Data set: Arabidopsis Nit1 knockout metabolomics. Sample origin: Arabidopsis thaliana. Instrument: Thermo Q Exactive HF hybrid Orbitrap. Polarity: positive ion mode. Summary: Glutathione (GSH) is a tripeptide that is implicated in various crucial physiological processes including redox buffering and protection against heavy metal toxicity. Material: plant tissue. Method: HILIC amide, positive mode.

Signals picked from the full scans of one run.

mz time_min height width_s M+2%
255.1377 6.71 1.9e6 2 -
129.1387 6.71 1.8e6 2 -
160.0758 6.71 1.7e6 2 -
720.3348 6.71 1.2e6 3 -
209.0845 6.71 1.1e6 5 -
113.1074 6.71 1.1e6 14 -
81.0448 6.71 1.1e6 3 -
87.0918 6.71 1.0e6 9 -
144.0788 6.71 2.3e6 3 -
248.0356 6.71 1.1e6 3 -
100.0758 6.72 6.7e6 9 -
343.0430 6.72 2.8e6 2 -
385.1069 6.72 1.3e6 2 -
181.0375 6.73 7.6e6 2 -
112.8958 6.73 2.5e6 4 -
118.0652 6.73 1.7e6 3 -
205.0974 6.74 8.3e6 2 -
132.1213 6.74 3.9e6 3 -
188.0708 6.74 3.5e6 2 -
396.1504 6.74 1.4e6 3 -
243.0533 6.74 1.3e6 2 -
281.0092 6.74 1.2e6 3 -
603.2038 6.74 1.1e6 3 -
169.0739 6.75 5.4e6 3 7
321.0949 6.75 1.2e6 4 -
103.0543 6.76 1.6e6 2 -
325.9597 6.76 1.3e6 3 25
506.2059 6.77 2.7e6 2 -
409.9211 6.77 1.1e6 3 32
380.2183 6.77 1.8e6 2 -
317.1548 6.78 3.4e6 2 -
581.1638 6.79 1.3e6 3 10
560.2343 6.79 1.1e6 2 -
76.0758 6.80 1.9e6 2 -
137.0632 6.80 3.3e6 2 5
299.1161 6.81 3.4e6 3 4
88.0758 6.83 3.3e6 6 -
163.0900 6.84 2.0e6 3 -
443.0952 6.84 1.2e6 3 -
160.1081 6.86 7.9e6 3 -
123.9279 6.87 2.0e6 5 -
100.0758 6.88 3.8e6 9 -
144.1020 6.88 2.5e6 3 -
556.0148 6.88 7.8e6 3 27
208.0138 6.88 6.9e6 3 12
182.0580 6.88 3.5e6 4 -
518.0589 6.88 3.2e6 3 21
86.0965 6.88 3.2e6 3 -
400.1460 6.88 2.8e6 2 7
238.0931 6.88 2.1e6 2 9
291.9752 6.88 1.7e6 3 -
242.0614 6.89 2.9e6 3 7
438.1021 6.89 1.6e6 3 13
639.9762 6.89 1.3e6 3 28
122.9192 6.90 1.5e6 9 -
204.1056 6.90 1.1e6 4 -
123.9279 6.91 2.3e6 2 -
79.9898 6.91 1.7e6 13 -
307.0790 6.92 1.2e6 3 -
234.1256 6.94 1.6e6 14 -
229.0661 6.94 1.4e6 3 -
122.9203 6.94 1.2e6 4 -
240.0820 6.95 1.3e6 17 -
878.5772 6.95 1.1e6 7 95
201.0889 6.95 1.0e6 16 -
626.6931 6.95 4.6e6 7 63
710.6548 6.95 2.5e6 7 72
210.8824 6.95 1.7e6 8 -
462.7663 6.95 1.6e6 7 -
392.0747 6.95 9.9e5 3 -
794.6160 6.96 1.7e6 6 80
294.8434 6.97 4.1e6 8 -
126.9208 6.97 1.5e6 10 -
546.7283 6.97 1.5e6 7 -
72.7101 6.97 1.4e6 8 -
378.8047 6.97 1.2e6 7 -
196.1808 6.98 2.1e6 3 -
184.0195 6.98 1.3e6 16 -
74.0965 6.99 2.6e6 5 -
245.0980 7.00 1.5e6 2 -
147.0475 7.00 1.1e6 3 -
146.1653 7.01 6.3e6 7 -
88.0759 7.01 5.3e6 2 -
130.0863 7.01 2.8e6 3 29
164.0741 7.01 1.1e6 3 -
100.0758 7.02 5.4e6 3 -
133.0682 7.02 1.3e6 3 -
88.0758 7.03 5.9e6 2 -
282.1779 7.03 4.1e6 2 -
291.2344 7.03 2.8e6 2 -
126.1367 7.03 2.7e6 3 -
273.1213 7.03 1.8e6 2 -
266.2230 7.03 1.0e6 2 -
474.1610 7.03 9.8e5 2 -
74.0965 7.03 4.8e6 3 -
128.1401 7.03 1.4e6 3 -
217.1185 7.03 1.1e6 4 -
86.0965 7.04 6.5e6 1 -
261.1560 7.04 2.2e6 4 -
222.1966 7.04 1.9e6 2 -
208.0139 7.06 6.8e6 3 14
88.0758 7.06 6.7e6 3 -
146.0635 7.06 5.6e6 7 -
441.1793 7.06 2.9e6 2 -
479.1351 7.06 1.4e6 2 -
171.1129 7.06 1.4e6 3 -
291.9753 7.06 1.1e6 2 -
128.1462 7.08 2.1e6 2 -
133.1054 7.09 2.1e6 2 -
290.0639 7.09 1.3e6 3 6
332.1343 7.10 3.4e6 4 2
354.1187 7.11 8.9e6 3 3
392.0746 7.11 3.0e6 3 7
207.0654 7.11 1.8e6 3 -
118.0652 7.11 1.4e6 3 -
88.0758 7.12 6.7e6 4 -
146.1653 7.12 5.6e6 3 -
321.0949 7.12 4.8e6 3 5
194.1177 7.12 1.1e6 4 -
440.1766 7.13 1.1e6 3 -
129.1215 7.16 6.6e6 3 -
208.1811 7.16 6.1e6 2 -
146.1653 7.16 5.5e6 4 -
342.1412 7.16 3.7e6 2 -
326.1448 7.16 3.5e6 2 -
131.1292 7.16 2.3e6 14 -
380.0971 7.16 2.1e6 2 7
335.0741 7.16 1.9e6 8 -
188.1105 7.16 1.7e6 35 -
180.0881 7.16 1.6e6 2 -
347.0743 7.16 1.4e6 2 -
307.0793 7.16 1.2e6 2 -
396.1769 7.17 1.5e6 2 -
374.1450 7.17 9.9e5 3 -
252.2073 7.18 4.8e6 3 -
263.0531 7.19 5.7e6 3 6
118.0652 7.19 1.5e6 5 -
325.1397 7.20 3.7e6 2 -
323.0564 7.20 3.0e6 3 10
129.1215 7.20 2.0e6 3 -
793.3294 7.20 1.7e6 2 13
74.0965 7.21 4.3e6 7 -
576.2292 7.21 2.1e6 3 -
386.1305 7.22 5.5e6 2 8
224.0775 7.22 4.7e6 2 8
541.9993 7.22 1.7e6 2 24
146.0812 7.22 1.7e6 18 -
483.1139 7.22 1.4e6 2 11
504.0434 7.22 1.3e6 2 19
100.0758 7.23 6.1e6 15 -
256.2021 7.23 1.6e6 2 -
303.1931 7.23 9.9e5 2 -
118.0863 7.25 3.8e6 3 -
282.1200 7.26 6.5e6 2 -
217.1185 7.26 2.3e6 3 -
320.0759 7.26 1.2e6 2 -
215.0504 7.27 2.5e6 2 -
146.0635 7.27 6.0e6 15 -
146.1653 7.27 5.3e6 11 -
522.2008 7.28 8.2e6 3 5
176.0110 7.28 6.0e6 2 -
279.1108 7.28 1.7e6 4 -
309.0408 7.28 1.3e6 3 -
267.1107 7.28 1.2e6 5 -
225.9702 7.28 1.0e6 3 -
100.0758 7.29 5.6e6 3 -
133.0319 7.29 2.4e6 3 -
70.0652 7.29 8.5e6 1 -
118.0686 7.29 6.7e6 3 -
271.1510 7.29 5.9e6 3 11
158.0611 7.29 4.8e6 3 4
70.0653 7.30 8.9e6 3 -
255.0977 7.30 7.4e6 2 -
439.2189 7.30 4.5e6 2 -
305.1209 7.30 3.6e6 3 -
123.0553 7.30 2.6e6 3 -
300.0484 7.30 1.2e6 3 -
250.1473 7.32 5.9e6 3 -
86.0598 7.32 1.0e6 2 -
288.1035 7.33 4.1e6 2 -
422.1660 7.33 3.3e6 4 -
409.1108 7.34 6.3e6 2 -
225.0759 7.34 2.5e6 2 -
443.0953 7.34 2.3e6 8 -
432.1867 7.34 2.0e6 2 -
207.0653 7.34 1.5e6 2 -
309.0407 7.35 2.7e6 3 13
134.0813 7.35 1.4e6 3 -
263.0530 7.36 7.0e6 3 7
244.2134 7.36 4.2e6 2 -
74.0965 7.36 4.1e6 4 -
247.0791 7.36 1.7e6 3 -
260.0533 7.37 8.8e6 12 -
146.0635 7.37 6.5e6 3 -
197.0325 7.37 6.2e6 3 6
181.0584 7.37 4.1e6 3 -
219.0394 7.37 1.7e6 8 -
118.0652 7.37 1.5e6 19 -
219.0368 7.37 1.4e6 11 -
246.1338 7.37 1.1e6 6 -
100.0758 7.38 5.5e6 11 -
227.0430 7.38 1.5e6 3 -
141.0659 7.38 6.3e6 3 -
107.0327 7.39 1.3e6 1 -
413.0484 7.40 7.7e6 4 8
375.0924 7.40 6.1e6 4 -
74.0965 7.40 3.8e6 4 -
397.0745 7.40 2.8e6 4 -
380.0774 7.40 2.7e6 3 5
127.0391 7.40 2.4e6 12 -
85.0285 7.40 2.2e6 5 -
284.0898 7.40 1.2e6 5 -
248.0322 7.40 1.2e6 3 -
160.0970 7.40 1.2e6 3 -
492.1480 7.40 1.1e6 3 -
123.0668 7.40 3.7e6 3 -
106.0403 7.40 1.9e6 3 -
379.0827 7.40 1.7e6 3 -
363.0691 7.40 1.6e6 3 -
405.1162 7.40 1.4e6 4 -
465.1194 7.40 1.0e6 3 -
253.0587 7.41 6.0e6 3 7
237.0846 7.41 2.0e6 3 -
215.1022 7.41 1.5e6 3 -
291.1665 7.41 1.4e6 9 -
305.1209 7.42 5.2e6 3 -
234.0199 7.42 1.9e6 7 -
319.0792 7.42 1.6e6 3 -
97.0285 7.42 1.1e6 11 -
118.0864 7.43 4.3e6 3 -
198.0974 7.44 5.4e6 12 -
350.0863 7.44 2.2e6 3 -
553.1799 7.44 1.9e6 3 -
222.0282 7.44 1.6e6 7 -
244.0794 7.44 3.4e6 7 -
116.0707 7.44 2.8e6 3 -
130.0500 7.44 2.2e6 9 -
249.0373 7.44 2.0e6 9 -
359.0854 7.44 1.8e6 3 -
200.0322 7.44 1.7e6 3 -
184.0582 7.44 1.5e6 3 -
175.1192 7.44 9.9e5 8 -
74.0965 7.46 3.9e6 10 -
124.0871 7.46 3.1e6 3 -
201.1712 7.46 3.0e6 3 -
383.1163 7.46 2.0e6 7 -
214.0750 7.46 8.1e6 3 4
236.0565 7.46 4.0e6 3 -
134.0813 7.46 3.9e6 3 -
72.0445 7.46 3.1e6 3 -
274.0124 7.46 3.0e6 3 -
85.0285 7.46 2.4e6 5 -
105.0371 7.46 2.0e6 3 -
289.9863 7.46 1.4e6 3 -
356.1567 7.46 1.1e6 3 -
349.0899 7.49 6.3e6 2 6
217.0508 7.49 6.1e6 7 -
339.0481 7.50 4.1e6 3 7
323.0740 7.50 2.9e6 3 -
147.0896 7.50 2.2e6 2 -
512.0097 7.50 1.9e6 4 20
527.9837 7.50 1.8e6 4 28
199.1808 7.50 1.3e6 2 -
394.2011 7.50 1.3e6 4 -
409.1109 7.50 1.1e6 2 -
553.1800 7.51 4.9e6 3 11
145.0497 7.51 3.6e6 12 -
242.1582 7.51 3.4e6 10 -
537.2060 7.51 3.1e6 4 -
237.0872 7.51 2.0e6 2 -
277.1219 7.51 2.0e6 2 -
332.1343 7.51 1.4e6 3 -
163.0602 7.51 1.4e6 12 -
188.1283 7.51 1.2e6 3 -
401.0486 7.51 1.0e6 2 -
452.0718 7.51 9.1e6 3 13
240.1267 7.51 3.9e6 2 3
246.1338 7.51 3.8e6 2 -
142.0687 7.51 3.4e6 2 -
410.0708 7.51 2.8e6 3 14
474.0538 7.51 2.4e6 3 15
286.1499 7.51 2.1e6 4 -
394.0969 7.51 2.0e6 3 -
314.1448 7.51 1.9e6 5 -
196.0640 7.51 1.7e6 2 -
219.1341 7.51 1.6e6 3 -
245.1498 7.51 1.6e6 2 -
204.0869 7.51 1.6e6 3 -
96.0809 7.51 1.4e6 3 -
97.0887 7.51 1.4e6 2 -
310.1288 7.51 1.3e6 2 -
515.2244 7.51 1.3e6 2 -
139.0390 7.51 1.3e6 3 -
142.0864 7.51 1.1e6 2 -
339.0935 7.51 1.0e6 2 -
353.1711 7.52 7.7e6 2 -
490.0277 7.52 6.2e6 2 21
158.0813 7.52 3.2e6 2 -
98.0602 7.52 2.2e6 1 -
315.1342 7.52 1.8e6 2 -
497.1296 7.52 1.7e6 3 -
192.0513 7.52 1.4e6 3 -
378.1398 7.53 3.4e6 2 -
120.0656 7.53 1.9e6 3 -
146.0817 7.53 1.8e6 3 -
203.1392 7.53 1.7e6 3 -
510.1820 7.53 1.0e6 2 -
280.1758 7.54 8.3e6 3 -
160.0792 7.54 6.2e6 5 -
299.0556 7.54 6.1e6 2 12
102.0551 7.54 2.4e6 3 -
565.1358 7.54 1.2e6 2 -
98.0602 7.54 8.7e6 2 -
307.0793 7.54 7.1e6 2 6
383.0953 7.54 5.4e6 2 -
182.0815 7.54 5.4e6 2 -
100.0758 7.54 5.2e6 5 -
249.0373 7.54 3.0e6 2 -
391.1271 7.54 2.3e6 2 -
146.1652 7.55 3.5e6 2 -
375.1530 7.55 3.1e6 2 -
333.1161 7.55 3.0e6 3 -
220.0640 7.55 2.0e6 2 -
527.1799 7.55 1.5e6 3 -
203.2232 7.55 1.3e6 2 -
184.0582 7.55 1.3e6 2 -
324.0947 7.55 1.2e6 2 -
233.0634 7.56 6.5e6 2 5
236.1317 7.56 4.7e6 2 -
70.0652 7.56 3.8e6 1 -
308.1221 7.56 3.7e6 1 -
258.1138 7.56 3.0e6 2 -
321.0375 7.56 2.6e6 2 -
329.1380 7.56 2.0e6 2 -
257.1168 7.56 1.1e6 2 -
242.0461 7.56 1.1e6 2 -
90.9767 7.57 2.5e6 1 -
497.9940 7.57 2.0e6 2 23
154.0952 7.57 1.3e6 2 -
146.0636 7.58 7.3e6 11 -
70.0653 7.58 5.2e6 2 -
64.0160 7.58 5.2e6 1 -
162.0503 7.58 7.6e6 2 3
226.9517 7.58 6.6e6 2 -
362.0706 7.58 4.8e6 2 8
550.0077 7.58 3.1e6 3 12
158.9642 7.58 2.9e6 3 -
324.0103 7.58 1.2e6 3 -
348.0550 7.58 1.0e6 2 -
236.0718 7.59 4.8e6 4 6
184.0405 7.59 1.9e6 3 -
70.0653 7.60 6.7e6 1 -
86.0601 7.60 4.5e6 3 -
116.0655 7.60 1.8e6 2 -
177.1562 7.60 9.0e6 2 -
162.0584 7.60 7.7e6 5 -
64.0160 7.60 6.4e6 4 -
225.0348 7.60 3.3e6 3 -
274.0900 7.60 3.1e6 4 -
195.0242 7.60 2.3e6 3 -
114.0374 7.60 1.9e6 5 -
218.0283 7.60 1.8e6 4 -
446.0223 7.60 1.7e6 5 -
200.9748 7.60 1.6e6 4 -
180.0745 7.60 1.6e6 2 -
271.0404 7.60 1.5e6 4 -
242.9856 7.60 1.3e6 3 -
109.0263 7.60 1.1e6 2 -
200.0178 7.60 1.1e6 4 -
251.1368 7.60 1.1e6 1 -
190.9929 7.60 1.0e6 4 -
221.0035 7.61 6.5e6 4 -
138.0527 7.61 6.2e6 5 -
178.9928 7.61 5.8e6 5 -
319.1003 7.61 5.6e6 5 -
468.0044 7.61 3.8e6 5 15
197.0497 7.61 2.5e6 4 -
205.0685 7.61 1.8e6 5 -
331.1002 7.61 1.7e6 5 -
366.0656 7.61 1.3e6 5 -
154.1679 7.62 2.8e6 4 -
168.0455 7.62 2.2e6 7 -
192.0302 7.62 1.8e6 5 -
182.0790 7.62 1.3e6 5 -
100.0758 7.62 4.9e6 5 -
178.0356 7.63 7.7e6 6 10
130.0864 7.63 7.1e6 3 -
132.0479 7.63 6.2e6 5 -
440.0509 7.63 2.4e6 5 -
86.0601 7.63 8.9e6 4 -
347.1316 7.63 5.8e6 5 -
198.0421 7.63 3.5e6 5 -
276.0032 7.63 2.9e6 5 -
170.0483 7.63 2.5e6 5 -
182.0305 7.63 1.9e6 5 -
118.0321 7.63 1.8e6 5 -
130.0323 7.63 1.3e6 5 -
330.1162 7.63 1.1e6 3 -
160.0969 7.64 6.8e6 3 -
286.1401 7.64 2.9e6 5 -
